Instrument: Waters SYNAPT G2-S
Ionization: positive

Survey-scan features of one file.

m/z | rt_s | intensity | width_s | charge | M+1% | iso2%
468.9803 | 297 | 4.1e2 | 17 | - | - | -
357.0615 | 297 | 3.6e2 | 25 | - | - | -
519.9862 | 302 | 6.1e2 | 20 | - | - | -
407.2785 | 302 | 3.0e2 | 28 | - | - | -
120.0812 | 302 | 2.9e2 | 44 | - | - | -
133.0863 | 305 | 8.3e2 | 130 | - | - | -
389.2669 | 305 | 7.9e2 | 53 | - | - | -
371.2261 | 305 | 6.9e2 | 134 | - | - | -
335.2356 | 305 | 6.1e2 | 32 | - | - | -
503.1081 | 305 | 6.0e2 | 109 | - | - | -
349.1822 | 305 | 4.2e2 | 69 | - | - | -
596.2976 | 305 | 3.8e2 | 52 | - | - | -
291.9937 | 305 | 3.7e2 | 20 | - | - | -
331.2081 | 310 | 9.4e2 | 49 | - | - | -
210.1855 | 310 | 5.9e2 | 70 | - | - | -
503.1032 | 310 | 5.1e2 | 89 | - | - | -
837.2187 | 310 | 4.1e2 | 40 | - | - | -
608.3848 | 310 | 3.9e2 | 102 | - | - | -
241.2716 | 310 | 3.9e2 | 102 | - | - | -
556.4415 | 310 | 3.6e2 | 40 | - | - | -
415.2525 | 310 | 3.5e2 | 52 | - | - | -
114.8936 | 313 | 1.0e3 | 70 | - | - | -
221.0836 | 313 | 8.6e2 | 65 | - | - | -
688.1849 | 313 | 5.5e2 | 35 | - | - | -
417.0344 | 313 | 5.4e2 | 109 | - | - | -
167.1543 | 313 | 4.2e2 | 52 | - | - | -
328.2102 | 313 | 4.1e2 | 105 | - | - | -
307.2014 | 313 | 3.7e2 | 25 | - | - | -
175.1486 | 313 | 3.1e2 | 33 | - | - | -
268.9786 | 313 | 3.0e2 | 32 | - | - | -
347.3154 | 313 | 2.4e2 | 32 | - | - | -
197.0068 | 318 | 9.8e2 | 17 | - | - | -
416.0352 | 318 | 8.2e2 | 209 | - | - | -
282.0508 | 318 | 8.0e2 | 257 | - | - | -
327.1992 | 318 | 7.9e2 | 122 | - | - | -
706.1294 | 318 | 7.8e2 | 44 | - | - | -
219.1879 | 318 | 6.4e2 | 142 | - | - | -
806.5673 | 318 | 6.3e2 | 57 | - | - | -
664.4490 | 318 | 6.1e2 | 25 | - | - | -
764.2143 | 318 | 5.7e2 | 110 | - | - | -
838.2340 | 318 | 5.3e2 | 60 | - | - | -
223.2170 | 318 | 4.8e2 | 32 | - | - | -
297.2147 | 318 | 4.5e2 | 52 | - | - | -
693.1773 | 318 | 4.4e2 | 114 | - | - | -
315.1770 | 318 | 3.7e2 | 40 | - | - | -
476.3025 | 318 | 3.3e2 | 45 | - | - | -
234.1854 | 318 | 3.1e2 | 33 | - | - | -
280.0973 | 318 | 2.9e2 | 20 | - | - | -
261.1286 | 322 | 1.0e3 | 37 | - | - | -
218.9892 | 322 | 7.7e2 | 24 | - | - | -
194.1173 | 322 | 7.4e2 | 45 | - | - | -
515.5410 | 322 | 7.0e2 | 28 | - | - | -
285.3325 | 322 | 6.6e2 | 65 | - | - | -
160.1327 | 322 | 6.0e2 | 20 | - | - | -
177.1101 | 322 | 5.5e2 | 45 | - | - | -
178.1232 | 322 | 3.7e2 | 69 | - | - | -
369.3833 | 325 | 6.1e2 | 57 | - | - | -
783.1439 | 325 | 4.8e2 | 37 | - | - | -
753.2369 | 325 | 4.2e2 | 28 | - | - | -
708.1298 | 325 | 4.0e2 | 62 | - | - | -
522.5953 | 325 | 3.8e2 | 53 | - | - | -
667.3818 | 325 | 3.7e2 | 28 | - | - | -
269.2267 | 330 | 5.5e2 | 85 | - | - | -
289.1398 | 330 | 5.4e2 | 25 | - | - | -
252.1700 | 330 | 5.2e2 | 69 | - | - | -
218.1082 | 330 | 5.0e2 | 77 | - | - | -
335.1223 | 330 | 4.7e2 | 60 | - | - | -
375.2135 | 330 | 4.4e2 | 82 | - | - | -
445.2908 | 330 | 4.0e2 | 45 | - | - | -
211.1456 | 330 | 3.9e2 | 45 | - | - | -
362.3674 | 330 | 3.9e2 | 57 | - | - | -
174.1497 | 330 | 3.6e2 | 17 | - | - | -
292.1876 | 330 | 3.4e2 | 57 | - | - | -
489.3154 | 330 | 3.1e2 | 24 | - | - | -
828.5175 | 330 | 2.9e2 | 45 | - | - | -
253.1431 | 330 | 2.6e2 | 20 | - | - | -
348.3254 | 334 | 7.1e2 | 145 | - | - | -
497.2357 | 334 | 4.8e2 | 69 | - | - | -
163.0755 | 334 | 4.6e2 | 150 | - | - | -
621.3087 | 334 | 4.1e2 | 25 | - | - | -
401.2654 | 334 | 3.7e2 | 41 | - | - | -
275.1091 | 334 | 3.5e2 | 32 | - | - | -
158.0125 | 334 | 3.5e2 | 69 | - | - | -
468.3871 | 334 | 3.2e2 | 28 | - | - | -
236.1640 | 334 | 3.2e2 | 28 | - | - | -
176.1286 | 334 | 3.1e2 | 24 | - | - | -
225.1965 | 334 | 3.1e2 | 37 | - | - | -
290.1727 | 334 | 3.0e2 | 32 | - | - | -
129.1029 | 334 | 2.7e2 | 35 | - | - | -
781.1500 | 338 | 1.1e3 | 65 | - | - | -
758.5739 | 338 | 7.8e2 | 82 | - | - | -
737.3236 | 338 | 6.4e2 | 28 | - | - | -
375.2798 | 338 | 6.1e2 | 32 | - | - | -
125.1076 | 338 | 5.6e2 | 166 | - | - | -
176.1069 | 338 | 4.5e2 | 93 | - | - | -
413.2640 | 338 | 4.0e2 | 65 | - | - | -
335.1665 | 338 | 3.9e2 | 48 | - | - | -
128.0622 | 338 | 3.9e2 | 37 | - | - | -
439.1911 | 338 | 3.9e2 | 28 | - | - | -
824.7582 | 338 | 3.8e2 | 48 | - | - | -
